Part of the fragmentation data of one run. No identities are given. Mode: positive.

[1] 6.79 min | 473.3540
m=473.3479 i=999, m=355.3289 i=478, m=278.2382 i=435, m=302.1574 i=414, m=464.3167 i=378, m=419.1891 i=335, m=385.7275 i=328, m=359.1624 i=321, m=409.1841 i=321, m=237.1622 i=314, m=167.1008 i=307, m=363.2364 i=307, m=286.1892 i=293, m=311.2619 i=293, m=410.2355 i=285, m=471.2171 i=285, m=208.1493 i=278, m=341.2185 i=271, m=452.1612 i=271, m=137.0597 i=257, m=177.0817 i=257, m=213.9263 i=257

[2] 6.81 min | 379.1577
m=298.6866 i=999, m=287.1798 i=846, m=107.0837 i=762, m=377.2538 i=762, m=317.6996 i=745, m=215.8869 i=660, m=357.2032 i=643, m=152.0738 i=627, m=266.9538 i=610, m=356.1958 i=610, m=359.2148 i=610, m=249.1160 i=593, m=186.9816 i=576, m=244.0870 i=559, m=363.3119 i=559, m=89.8784 i=525, m=156.9750 i=491, m=293.1741 i=474, m=377.2099 i=457, m=358.1970 i=440, m=193.9169 i=423, m=333.2103 i=390

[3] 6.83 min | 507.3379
m=504.4254 i=999, m=505.4260 i=309, m=421.2187 i=305, m=484.9413 i=237, m=209.0600 i=207, m=259.1094 i=203, m=439.3434 i=203, m=127.0364 i=199, m=371.1376 i=199, m=371.2680 i=195, m=493.3579 i=195, m=102.0867 i=190, m=155.1372 i=190, m=353.2711 i=190, m=440.3578 i=190, m=193.0748 i=186, m=475.3205 i=186, m=504.2933 i=186, m=337.2254 i=182, m=505.3312 i=182, m=273.0165 i=178, m=468.3038 i=178

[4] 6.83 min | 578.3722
m=575.8855 i=999, m=575.4175 i=596, m=576.3863 i=558, m=302.3122 i=434, m=520.6259 i=434, m=164.0984 i=410, m=193.0057 i=410, m=529.9683 i=410, m=494.3044 i=372, m=133.0784 i=364, m=144.0720 i=364, m=151.1055 i=364, m=163.0624 i=364, m=369.1502 i=364, m=576.2914 i=364, m=263.1265 i=356, m=309.6898 i=356, m=508.3195 i=349, m=567.3510 i=349, m=575.3583 i=349, m=341.0998 i=341, m=576.3944 i=341

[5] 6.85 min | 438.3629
m=309.2781 i=999, m=315.1780 i=698, m=318.6862 i=674, m=412.1801 i=674, m=133.0922 i=650, m=143.1395 i=650, m=177.1078 i=650, m=119.0867 i=566, m=176.1450 i=566, m=253.1246 i=566, m=275.0761 i=530, m=420.3015 i=530, m=315.0547 i=506, m=323.2971 i=506, m=132.0930 i=493, m=129.0681 i=481, m=165.0919 i=481, m=436.4367 i=481, m=349.1981 i=457, m=436.2829 i=457, m=339.3306 i=433, m=265.2652 i=409

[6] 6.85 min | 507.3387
m=309.2746 i=999, m=504.4227 i=663, m=232.1251 i=652, m=208.1259 i=630, m=498.5622 i=619, m=473.3703 i=608, m=389.8697 i=576, m=444.0037 i=565, m=489.3744 i=554, m=119.0802 i=543, m=376.2244 i=543, m=476.2427 i=543, m=102.0908 i=532, m=294.7025 i=521, m=381.1727 i=510, m=419.2209 i=500, m=501.3360 i=500, m=460.1521 i=489, m=472.0807 i=489, m=207.1021 i=478, m=310.2845 i=478, m=421.2201 i=478

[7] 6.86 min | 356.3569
m=338.3407 i=999, m=339.3410 i=357, m=109.0221 i=262, m=312.7695 i=252, m=267.2709 i=243, m=332.3131 i=243, m=119.0476 i=238, m=333.1336 i=238, m=199.0585 i=224, m=317.1673 i=224, m=313.2132 i=219, m=340.3476 i=214, m=233.2181 i=209, m=313.2978 i=209, m=264.1415 i=200, m=354.2997 i=190, m=126.0626 i=181, m=105.0664 i=171, m=320.3228 i=166, m=331.2976 i=166, m=349.3208 i=166, m=342.2370 i=162

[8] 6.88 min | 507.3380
m=309.2792 i=999, m=355.2572 i=823, m=483.7945 i=756, m=430.3822 i=742, m=345.7368 i=702, m=504.7904 i=702, m=310.7315 i=689, m=272.1927 i=675, m=171.0576 i=662, m=272.0608 i=662, m=456.2243 i=621, m=316.2260 i=608, m=505.2951 i=608, m=224.0307 i=581, m=309.3122 i=581, m=461.7078 i=581, m=232.0859 i=567, m=429.3185 i=553, m=212.9199 i=540, m=298.1570 i=540, m=301.3410 i=540, m=317.2207 i=540

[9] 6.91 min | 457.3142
m=424.2703 i=999, m=454.2767 i=881, m=155.0981 i=855, m=424.7772 i=790, m=232.1318 i=594, m=210.1138 i=568, m=432.2568 i=568, m=373.7127 i=516, m=272.2025 i=509, m=454.7709 i=464, m=454.7826 i=444, m=416.2605 i=411, m=373.1993 i=366, m=374.7406 i=366, m=455.3018 i=366, m=244.1496 i=346, m=276.1441 i=340, m=413.2852 i=340, m=318.1473 i=333, m=133.0867 i=327, m=455.7691 i=327, m=404.0551 i=320

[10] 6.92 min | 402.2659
m=133.0883 i=999, m=399.7534 i=958, m=400.3140 i=934, m=391.2672 i=879, m=399.3088 i=879, m=391.7648 i=791, m=177.1156 i=663, m=400.7612 i=567, m=197.0120 i=511, m=243.1516 i=479, m=155.0957 i=471, m=199.1236 i=455, m=316.2302 i=447, m=318.7070 i=423, m=167.8250 i=416, m=288.9307 i=416, m=232.1262 i=407, m=327.2472 i=407, m=382.2690 i=407, m=392.2720 i=407, m=265.1692 i=399, m=334.2004 i=399

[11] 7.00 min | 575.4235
m=522.8372 i=999, m=235.1406 i=870, m=425.7101 i=822, m=126.9875 i=806, m=105.0647 i=790, m=386.2047 i=790, m=493.3906 i=774, m=541.3436 i=774, m=572.3344 i=742, m=275.7770 i=693, m=544.4089 i=677, m=92.9499 i=661, m=311.9472 i=661, m=555.1942 i=661, m=214.9990 i=645, m=337.1169 i=645, m=561.9303 i=645, m=371.3038 i=629, m=491.2090 i=629, m=79.9120 i=596, m=308.8508 i=596, m=378.0962 i=596

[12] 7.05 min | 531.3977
m=431.7174 i=999, m=359.9351 i=861, m=437.3850 i=861, m=110.9214 i=844, m=527.2504 i=827, m=289.1559 i=792, m=357.4095 i=792, m=478.8072 i=792, m=250.8275 i=758, m=199.0921 i=741, m=497.8200 i=741, m=509.2356 i=741, m=357.6993 i=689, m=227.1274 i=672, m=255.1456 i=637, m=416.8481 i=637, m=497.3140 i=637, m=520.5853 i=637, m=526.2590 i=637, m=305.1741 i=620, m=386.2426 i=620, m=368.2790 i=603

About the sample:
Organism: Homo sapiens
Acquired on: maXis
This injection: method: electrospray ionization (positive), C18 reverse phase, maXis Impact; clinical group: healthy; material: skin swab; extract: ethanol-water (1:1)
Data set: 3D molecular analysis of skin surface -man -Woman. MS/MS Data
